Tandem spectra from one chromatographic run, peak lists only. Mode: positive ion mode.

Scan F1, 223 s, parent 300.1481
283.2298  100.0;
272.1927  7.4;
268.1812  7.1;
265.2720  18.3;
254.3171  81.7;
243.1080  19.6;
241.1354  42.1;
239.2842  20.3;
236.1830  21.9;
225.2097  15.5;
193.2251  11.6;
174.0057  17.5;
114.9581  33.3;
106.0739  10.2

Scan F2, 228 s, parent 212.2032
195.1273  59.2;
180.0337  3.8;
179.2157  99.0;
177.2227  12.3;
153.1513  11.7;
152.1862  70.5;
140.0795  5.9;
136.1532  100.0;
127.9968  15.6;
84.1062  8.8

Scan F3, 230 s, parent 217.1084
199.1258  92.0;
173.2186  100.0;
158.1165  21.2;
157.1731  4.1;
155.0657  92.2;
143.1018  3.1;
132.9073  2.0;
128.9079  7.9;
125.1115  6.0;
111.1000  7.2;
98.0205  5.7

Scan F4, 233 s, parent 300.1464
283.3548  100.0;
282.2589  35.3;
240.2411  11.2;
238.2831  10.7;
227.1946  20.7;
192.1927  2.6;
191.1818  5.6;
166.1590  3.8;
159.9680  12.6;
130.1061  3.6;
121.0896  5.8

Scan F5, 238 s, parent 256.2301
240.0100  14.3;
238.2765  100.0;
228.2853  3.0;
166.1895  5.6;
143.1284  27.0;
126.0823  15.6;
125.1546  11.1;
83.0317  5.2;
74.0830  3.5

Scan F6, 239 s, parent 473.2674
456.3742  37.1;
455.4000  53.5;
454.5483  22.1;
415.1513  100.0;
413.0338  46.9;
408.8784  12.2;
393.4149  20.1;
391.0357  25.8;
388.2701  14.3;
357.4411  74.5;
356.3586  12.2;
227.2556  21.8;
211.1803  17.9;
123.0800  19.6

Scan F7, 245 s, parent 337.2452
337.2445  57.4;
324.0150  4.7;
301.9517  2.6;
299.2705  9.7;
276.1920  100.0;
270.1940  3.0;
238.2179  77.8;
185.2161  2.4;
183.7973  2.4;
180.1562  2.4;
160.8360  2.6;
158.8597  2.5;
119.0510  2.6;
101.9055  2.2

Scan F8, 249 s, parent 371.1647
355.1970  11.6;
353.3560  28.7;
352.4266  11.8;
311.3685  9.9;
310.2439  100.0;
279.2618  6.0;
271.0874  8.0;
270.1809  5.5;
259.1219  58.2;
241.1643  18.6;
228.2117  6.5;
147.0037  14.1;
129.0890  29.7;
110.9724  18.2

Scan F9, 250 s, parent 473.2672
455.3949  100.0;
432.1522  37.7;
428.2186  14.6;
416.5080  32.0;
414.9953  89.8;
413.2193  50.1;
409.6907  24.0;
407.1671  34.7;
404.9644  28.2;
391.0255  90.3;
361.2932  22.3;
357.2190  23.1;
307.1922  13.9;
233.2154  32.2

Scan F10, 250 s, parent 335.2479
299.2684  31.0;
274.1824  100.0;
238.2193  10.9

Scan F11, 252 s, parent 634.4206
617.4742  100.0;
616.6827  14.7;
615.5084  2.9;
573.4635  2.4;
505.3208  11.9;
491.3523  2.4;
485.2802  2.1;
397.3199  2.4;
291.2983  3.0;
277.2570  3.5;
235.1718  2.7

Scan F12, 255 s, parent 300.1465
300.1461  100.0;
239.8685  1.0;
239.2211  2.1;
213.2202  0.9;
152.8065  1.1;
128.9976  0.9;
102.9108  0.9

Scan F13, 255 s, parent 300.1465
283.1679  49.6;
282.2235  100.0;
272.3370  18.4;
268.1868  12.5;
265.0951  13.0;
259.0540  11.3;
257.2640  16.5;
256.3202  10.9;
254.3002  20.9;
246.2918  19.6;
239.2779  42.6;
238.1406  58.3;
225.2000  44.7;
213.1747  11.7

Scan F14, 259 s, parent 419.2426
383.1894  78.7;
359.1960  96.6;
357.1563  41.8;
337.0222  47.3;
316.2994  55.4;
313.3156  42.8;
306.9889  43.9;
293.1689  83.9;
285.2081  68.8;
275.2103  73.9;
274.2270  100.0;
152.9715  39.6;
149.1058  41.8;
127.0673  61.1

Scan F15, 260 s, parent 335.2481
335.2481  23.4;
299.2715  8.4;
274.1950  100.0;
238.2181  68.7

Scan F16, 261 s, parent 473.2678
464.8283  30.1;
464.1952  69.8;
456.3438  100.0;
431.3542  72.1;
415.0605  69.6;
413.3496  54.4;
410.4300  38.3;
404.9931  39.5;
388.3918  61.1;
386.2646  92.1;
316.1834  25.5;
314.1946  25.8;
313.1772  32.9;
304.3332  34.4

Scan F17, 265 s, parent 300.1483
300.1460  100.0;
265.7881  0.7;
205.2565  0.8;
194.1312  0.8;
107.9241  0.8

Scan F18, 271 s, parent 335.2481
335.2479  15.8;
299.2713  6.0;
274.1947  100.0;
238.2180  32.7

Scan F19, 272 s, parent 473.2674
456.4735  53.0;
455.4713  100.0;
438.5104  10.8;
436.9149  18.1;
435.0261  11.7;
395.2968  12.9;
391.2025  49.4;
357.4079  11.5;
355.1885  23.5;
347.1720  14.2;
315.2617  10.1;
281.7459  13.6;
267.2375  11.3;
140.1864  11.3

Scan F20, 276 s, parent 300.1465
283.2506  15.4;
282.3227  13.9;
272.9984  3.7;
268.2770  7.2;
240.0849  2.8;
239.2330  100.0;
238.2220  16.2;
84.9978  2.2

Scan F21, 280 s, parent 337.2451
337.2448  16.4;
299.2705  4.9;
276.1919  100.0;
238.2180  22.6

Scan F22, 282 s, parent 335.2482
335.2489  16.1;
299.2712  4.7;
274.1950  100.0;
238.2182  20.7

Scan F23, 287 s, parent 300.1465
300.1462  100.0;
282.2445  0.8;
239.8831  0.9;
239.2207  1.2;
238.2177  0.9;
186.0730  0.7;
184.0591  0.9;
167.8998  0.7;
102.1246  0.8;
96.0897  0.7

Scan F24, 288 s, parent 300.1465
283.1488  40.1;
282.2640  100.0;
256.3118  16.2;
240.2688  4.9;
213.0911  6.1;
211.1716  7.1;
203.2285  12.9;
193.2487  4.0;
128.1531  7.5;
123.1532  11.3;
102.0761  4.4;
90.0414  48.3

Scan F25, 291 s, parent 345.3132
327.3670  100.0;
284.3102  31.7;
263.0180  2.6;
119.0862  64.5;
102.1026  11.3

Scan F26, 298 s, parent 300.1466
300.1464  100.0;
244.2257  0.7;
240.2344  0.9;
170.2034  0.8;
159.0725  0.7;
152.0163  0.7;
115.1058  0.7;
103.9163  0.6;
90.0552  1.7

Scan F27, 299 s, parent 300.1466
282.3117  100.0;
281.0855  22.9;
272.2195  6.1;
268.1743  16.3;
256.2941  32.8;
242.2492  7.1;
168.0924  6.3;
120.0201  4.3;
100.1334  2.7;
90.0676  20.2;
83.0490  12.9;
81.0925  4.1

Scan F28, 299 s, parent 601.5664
584.4722  37.4;
582.6062  12.8;
566.6835  16.5;
565.4408  16.1;
556.7030  11.5;
543.1783  13.1;
541.2692  38.5;
540.3469  27.1;
527.3753  11.5;
519.2518  27.4;
486.3996  10.8;
469.1033  10.7;
371.1863  10.7;
301.3691  100.0

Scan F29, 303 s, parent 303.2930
242.2769  100.0;
241.2863  65.6;
240.2948  18.1

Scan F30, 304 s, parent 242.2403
242.2860  1.0;
242.2400  49.5;
242.1770  1.7;
242.1224  18.4;
242.0890  2.4;
241.2814  0.6;
241.2373  100.0;
241.1890  0.8

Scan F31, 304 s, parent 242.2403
225.2195  54.6;
224.2539  100.0;
214.2336  18.0;
206.1079  6.8;
196.0706  16.4;
184.0672  6.5;
183.0156  4.4;
182.1367  5.5;
158.0295  6.7;
156.1963  6.2;
142.1088  12.4;
85.0915  4.5;
81.0491  7.8;
55.0623  10.5

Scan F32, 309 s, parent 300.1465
291.7194  2.3;
283.2372  5.4;
282.3441  100.0;
268.3174  11.3;
258.0915  4.0;
256.3213  24.1;
254.2289  6.3;
242.0928  4.1;
240.2412  5.1;
238.2546  6.3;
225.1746  2.3;
214.1602  4.5;
199.1640  4.5;
89.9532  23.4

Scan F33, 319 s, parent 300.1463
300.1462  100.0;
224.9783  0.7;
210.8828  0.8;
177.8033  0.6;
161.9590  0.8;
151.9402  0.7;
118.0865  0.8;
100.0240  0.7;
96.0867  0.6

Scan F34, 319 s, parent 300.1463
283.2761  80.6;
282.3203  100.0;
269.2878  15.5;
258.1306  23.2;
242.2479  12.2;
241.0183  16.1;
238.2175  16.7;
230.2583  13.3;
227.2442  13.1;
224.2830  12.2;
212.2155  7.5;
175.1070  12.0;
129.0373  5.7;
74.0887  4.2

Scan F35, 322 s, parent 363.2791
363.2787  21.0;
327.3031  4.3;
302.2259  84.8;
266.2491  100.0

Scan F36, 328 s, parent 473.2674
456.4576  70.6;
455.2865  58.4;
437.2957  35.0;
428.9902  22.4;
415.2390  26.5;
414.4412  19.3;
413.2885  90.9;
408.7876  100.0;
391.0824  33.3;
388.1483  34.5;
384.2249  32.7;
357.1026  19.4;
240.9252  20.8;
223.1568  16.0

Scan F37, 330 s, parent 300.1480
300.1461  100.0;
285.1223  0.8;
267.3308  0.8;
257.8299  0.7;
241.2393  0.8;
233.8591  0.7;
185.8135  0.8;
175.8108  0.9;
133.0007  1.0

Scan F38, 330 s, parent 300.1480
283.2205  66.9;
282.1372  73.6;
268.3016  33.8;
264.2952  10.0;
258.9813  3.4;
240.2455  100.0;
212.2543  7.3;
205.2420  7.0;
199.0785  11.4;
197.2523  20.2;
147.1830  5.0;
111.1358  17.7;
83.0379  3.9

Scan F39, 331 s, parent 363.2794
363.2795  15.5;
327.3023  8.4;
302.2265  42.4;
266.2496  100.0

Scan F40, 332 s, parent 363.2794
327.3364  37.8;
302.2606  100.0;
266.2784  26.9;
195.1531  2.4

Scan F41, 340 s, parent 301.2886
301.2870  16.2;
240.2338  100.0

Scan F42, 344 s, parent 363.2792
363.2800  16.5;
327.3025  9.7;
302.2264  69.8;
266.2496  100.0

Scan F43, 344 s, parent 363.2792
327.3461  36.6;
303.0722  2.2;
302.2333  100.0;
266.2927  14.9

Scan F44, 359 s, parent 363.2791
363.2793  15.3;
327.3025  8.1;
302.2261  100.0;
266.2493  51.8

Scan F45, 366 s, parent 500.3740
497.4039  3.0;
396.2359  3.1;
359.2599  32.3;
323.9950  4.1;
293.8122  2.9;
196.8995  3.0;
159.0542  2.7;
132.9079  2.8;
129.0551  3.4;
107.0864  2.8;
105.0697  3.1;
103.1207  2.3;
102.1283  100.0;
93.0704  4.2

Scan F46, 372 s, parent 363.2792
363.2795  12.0;
327.3030  4.5;
302.2265  100.0;
266.2496  23.2

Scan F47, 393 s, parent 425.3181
416.5054  5.6;
408.4508  23.2;
407.3339  24.8;
406.6746  11.9;
389.3449  5.4;
380.3575  22.9;
379.7023  5.8;
367.3394  13.9;
365.4424  10.2;
364.8168  7.2;
351.2979  10.1;
337.1641  5.0;
230.2839  6.9;
117.0549  100.0

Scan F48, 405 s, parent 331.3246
270.2714  100.0;
269.2684  28.1;
268.2651  11.0

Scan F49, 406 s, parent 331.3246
270.2396  100.0;
269.2577  76.9;
268.2457  20.6

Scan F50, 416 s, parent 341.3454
322.3421  9.6;
285.2295  2.2;
268.2889  10.1;
267.2612  15.2;
266.3319  3.1;
241.2859  2.5;
115.1082  12.1;
114.0053  24.1;
86.1202  3.5;
85.0484  40.0;
84.0368  100.0

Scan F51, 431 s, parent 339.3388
322.3467  9.3;
321.3097  33.0;
267.1420  2.8;
247.2470  4.4;
191.1734  2.6;
114.1361  32.1;
84.0680  100.0

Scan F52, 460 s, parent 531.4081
531.4067  2.5;
513.3942  2.3;
186.0790  26.2;
185.0782  35.9;
184.0746  100.0;
104.1077  4.0

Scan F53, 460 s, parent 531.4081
513.4664  42.4;
512.4992  73.1;
511.5099  2.7;
186.1007  11.4;
185.0941  33.6;
184.1009  100.0;
124.9804  2.0

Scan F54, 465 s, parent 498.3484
480.3484  100.0;
479.3569  19.7;
478.3696  5.0;
186.0403  9.0;
185.0326  11.3;
184.0242  26.1;
105.1297  4.0;
104.0729  8.3

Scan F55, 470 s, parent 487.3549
469.3918  16.7;
346.9623  97.2;
346.3504  100.0

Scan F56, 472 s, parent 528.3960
511.3920  23.0;
345.8404  3.6;
323.1136  3.1;
195.1582  3.1;
194.0780  3.4;
184.0745  100.0;
104.1075  45.0

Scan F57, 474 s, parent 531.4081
531.4092  8.7;
513.3985  2.4;
512.3951  11.0;
347.3391  2.0;
258.1120  2.0;
186.0790  8.1;
185.0782  29.4;
184.0746  100.0;
105.1109  11.2;
104.1077  44.3

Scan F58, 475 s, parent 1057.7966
530.4068  2.6;
529.4027  100.0;
511.3920  14.0;
258.1117  2.3;
184.0745  69.7;
104.1076  51.3

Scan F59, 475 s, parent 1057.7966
632.4748  30.4;
543.4717  8.8;
529.7082  100.0;
528.7322  8.3;
511.4928  21.8

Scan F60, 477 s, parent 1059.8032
531.4083  41.8;
530.4056  66.4;
529.4022  42.4;
513.3972  6.0;
512.3942  9.2;
511.3920  6.2;
492.3095  5.6;
258.1107  2.8;
186.0784  5.0;
185.0781  19.1;
184.0745  100.0;
105.1108  12.7;
104.1076  79.7

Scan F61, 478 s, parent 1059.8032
1000.9005  2.1;
634.5013  15.5;
633.5305  24.7;
632.5419  14.0;
551.3812  5.3;
545.5200  3.2;
544.4281  5.0;
543.4672  5.5;
531.4022  47.8;
530.4219  100.0;
529.3989  81.2;
513.3867  8.1;
512.3965  16.5;
511.3817  10.9

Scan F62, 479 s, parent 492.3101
492.3104  100.0;
448.2841  2.7;
368.3167  0.8;
346.3351  12.7;
176.9933  0.7;
157.0869  0.7;
146.9827  20.7

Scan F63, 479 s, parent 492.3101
475.5064  7.2;
474.4923  8.6;
473.4890  4.9;
449.3108  2.4;
448.3098  54.3;
434.2997  2.6;
431.3068  7.1;
368.3489  42.4;
367.3134  3.8;
346.3423  100.0;
345.4032  13.8;
254.1773  2.4;
157.0143  11.5;
146.8793  95.0

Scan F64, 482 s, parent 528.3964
511.4185  18.5;
510.4575  100.0;
509.4424  4.2;
184.0525  34.4

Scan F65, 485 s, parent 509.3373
491.3373  11.6;
466.5668  100.0;
465.4878  4.6;
447.4387  4.0;
368.3386  3.8

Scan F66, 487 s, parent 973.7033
912.6147  3.4;
488.4130  2.3;
487.3558  100.0;
486.3816  6.4;
469.3152  15.7;
346.3106  10.5

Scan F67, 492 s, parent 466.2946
449.3809  6.2;
448.3112  100.0;
386.4239  3.4;
368.4084  22.4;
346.3470  71.0;
195.0392  3.7;
120.9843  3.6

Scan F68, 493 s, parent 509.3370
491.3431  14.5;
466.3403  100.0;
465.4436  4.4;
448.9220  4.3;
448.3205  90.1;
447.3529  3.4

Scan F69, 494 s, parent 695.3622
678.5885  18.3;
677.5273  21.4;
676.7510  11.4;
637.4583  7.5;
636.3632  7.5;
635.4462  26.6;
613.3177  100.0;
597.5251  6.3;
580.4119  7.5;
552.4807  8.6;
531.2431  20.3;
502.4222  5.8;
403.1844  5.9;
307.3217  11.6

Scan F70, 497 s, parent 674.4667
657.4666  36.5;
656.5412  65.2;
639.5972  37.9;
614.3763  7.8;
601.4623  60.1;
600.8368  57.6;
599.7559  10.4;
596.5372  6.0;
583.4669  18.5;
545.4141  100.0;
544.7794  23.8;
531.3997  11.5;
527.3879  14.3;
489.4052  5.8

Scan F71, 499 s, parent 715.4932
698.5256  56.2;
697.7249  100.0;
654.6350  63.5;
652.9508  21.7;
633.2800  99.9;
623.2491  25.9;
575.1942  21.1;
497.2492  19.2;
472.2390  19.7;
461.2471  21.1;
459.1615  62.4;
456.3661  34.9;
313.3214  23.4;
210.0524  24.2

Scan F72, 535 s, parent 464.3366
446.3051  21.4;
390.2803  14.1;
389.4395  3.5;
358.3816  3.5;
352.1328  3.2;
310.3123  36.7;
292.3017  100.0;
171.1390  6.8;
155.0100  3.1;
136.0449  3.1;
117.1549  2.7;
109.0833  2.8;
96.1204  2.7;
90.0377  2.8

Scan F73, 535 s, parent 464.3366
447.0804  5.0;
446.3432  95.2;
445.3200  2.2;
377.2344  100.0;
310.3522  30.9;
173.0341  2.4;
171.2129  3.1

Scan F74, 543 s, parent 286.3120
286.3125  100.0;
268.2652  42.0

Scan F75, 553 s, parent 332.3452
315.1209  13.0;
275.2858  21.3;
256.1607  5.8;
248.0569  29.0;
247.1260  3.6;
246.2661  14.1;
240.2849  100.0;
212.2679  35.5;
163.9723  7.2;
146.1241  10.2;
137.1178  10.2;
110.0180  6.3;
79.0734  7.1;
70.0859  9.1

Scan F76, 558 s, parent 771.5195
753.4952  87.2;
713.5253  88.2;
712.5656  79.2;
711.2937  39.0;
709.0129  47.5;
702.8729  29.6;
689.0217  91.8;
687.2575  56.5;
684.3887  73.3;
668.4518  33.2;
655.1976  28.7;
546.3965  33.6;
504.2365  100.0;
351.1591  41.3

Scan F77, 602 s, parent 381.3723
363.4421  84.6;
354.9271  100.0;
354.1825  90.1;
313.9848  80.8;
229.1126  87.7;
226.7836  90.0;
200.1996  86.8;
166.8430  98.6;
166.8299  88.7;
131.9587  89.3

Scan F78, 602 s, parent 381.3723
364.4102  100.0;
363.4248  23.8;
361.2617  3.3;
349.4016  2.8;
327.3887  2.5;
323.1126  10.4;
321.3866  5.1;
251.2190  2.2

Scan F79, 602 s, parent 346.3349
328.2881  6.9;
290.2875  15.1;
272.2844  100.0;
271.2876  29.2;
254.2459  39.4;
253.3030  15.4;
149.1682  5.2;
135.1266  7.6;
121.0435  11.1;
111.0662  3.5;
98.1137  4.2;
97.1250  5.1;
95.1309  3.5;
81.1155  4.3

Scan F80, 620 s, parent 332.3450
323.8470  6.5;
318.3875  15.2;
314.3812  13.0;
313.3859  100.0;
290.2912  10.6;
289.2126  5.4;
270.2962  6.2;
267.9967  7.7;
262.3134  16.2;
256.0576  17.3;
246.9979  12.4;
212.2260  19.8;
146.1644  10.1;
119.0102  5.6

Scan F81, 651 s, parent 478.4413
468.6868  15.2;
461.5417  24.6;
460.9081  42.7;
460.2442  100.0;
444.1878  12.5;
418.3032  33.8;
416.3314  13.6;
411.3098  22.4;
392.9268  15.6;
373.3820  17.7;
344.9496  15.4;
189.1694  30.8;
184.0573  58.1;
149.0226  11.3

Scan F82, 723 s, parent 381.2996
381.3552  28.5;
381.3000  16.1;
380.3519  100.0;
380.2624  0.6

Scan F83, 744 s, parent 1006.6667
821.2098  82.0;
803.5352  16.5;
765.3099  100.0;
764.5573  22.9;
763.8188  11.6;
747.3197  10.1;
731.4675  22.4;
710.9575  9.7;
709.1595  48.3;
691.4149  7.7;
675.3367  9.5;
653.1870  21.3;
599.2849  27.9;
543.2988  6.9

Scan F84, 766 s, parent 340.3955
322.3532  100.0;
312.3512  61.2;
306.3799  23.1;
294.1688  13.4;
282.6882  16.5;
280.3488  32.6;
266.3094  81.8;
222.2596  18.3;
209.2609  14.4;
149.1775  19.9;
135.1451  15.4;
95.1116  14.8;
85.1201  14.3;
81.9979  15.1

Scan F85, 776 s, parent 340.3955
340.3968  100.0;
340.3598  88.0;
340.3209  2.0;
340.2960  1.9;
339.3474  1.4

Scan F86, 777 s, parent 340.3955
322.2890  100.0;
321.2078  8.0;
320.1200  23.7;
308.1929  14.4;
304.3452  13.6;
298.3624  8.7;
265.2025  12.5;
247.2092  9.1;
211.0924  14.8;
210.0161  20.3;
195.1792  15.0;
122.0853  8.9;
106.9912  9.2;
102.1414  24.2

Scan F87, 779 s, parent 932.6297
914.6782  99.4;
895.8776  31.9;
888.2807  100.0;
872.4154  70.4;
870.5723  54.6;
850.8831  82.2;
847.2600  70.3;
792.6036  34.8;
713.6086  50.2;
709.5322  50.6;
672.6650  27.4;
648.5160  44.5;
622.3540  42.4;
592.4439  35.8

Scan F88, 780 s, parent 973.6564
955.3917  81.6;
937.4449  72.6;
935.7041  34.2;
915.9381  35.2;
913.7119  100.0;
905.7445  53.5;
888.4781  49.6;
883.4027  44.7;
872.3188  52.1;
841.3340  46.2;
625.6431  31.8;
617.2844  78.3;
555.3246  55.0;
411.4001  35.0

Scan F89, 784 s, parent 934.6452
899.6282  24.8;
876.7755  7.9;
860.9994  8.7;
852.6415  13.4;
843.7282  9.8;
805.6648  7.5;
804.9626  29.9;
787.4294  16.8;
749.2941  100.0;
748.3334  39.4;
731.4674  20.3;
693.2678  13.8;
675.3639  10.0;
527.2920  11.1

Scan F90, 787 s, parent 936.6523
878.7741  17.8;
851.6214  39.9;
807.4653  21.2;
789.7970  19.4;
751.3186  100.0;
750.3999  47.7;
749.3000  30.0;
733.3759  28.2;
695.4177  39.3;
694.2156  24.1;
658.4319  22.9;
637.6146  28.1;
629.4684  15.6;
528.3177  17.9

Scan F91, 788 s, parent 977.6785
919.2736  17.4;
917.3018  17.1;
895.2110  24.9;
892.5980  23.4;
889.4324  17.5;
862.2606  12.1;
861.4272  11.3;
741.2346  13.0;
717.4841  76.4;
685.1633  100.0;
638.3605  11.7;
575.2078  14.9;
459.4934  11.6;
450.8504  12.2

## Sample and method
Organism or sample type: Homo sapiens
Acquired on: LTQ Orbitrap Velos
Strain: HEK293T
Time: 48 h
Material: cells
Treatment: viral protein orf9c plasmid
Data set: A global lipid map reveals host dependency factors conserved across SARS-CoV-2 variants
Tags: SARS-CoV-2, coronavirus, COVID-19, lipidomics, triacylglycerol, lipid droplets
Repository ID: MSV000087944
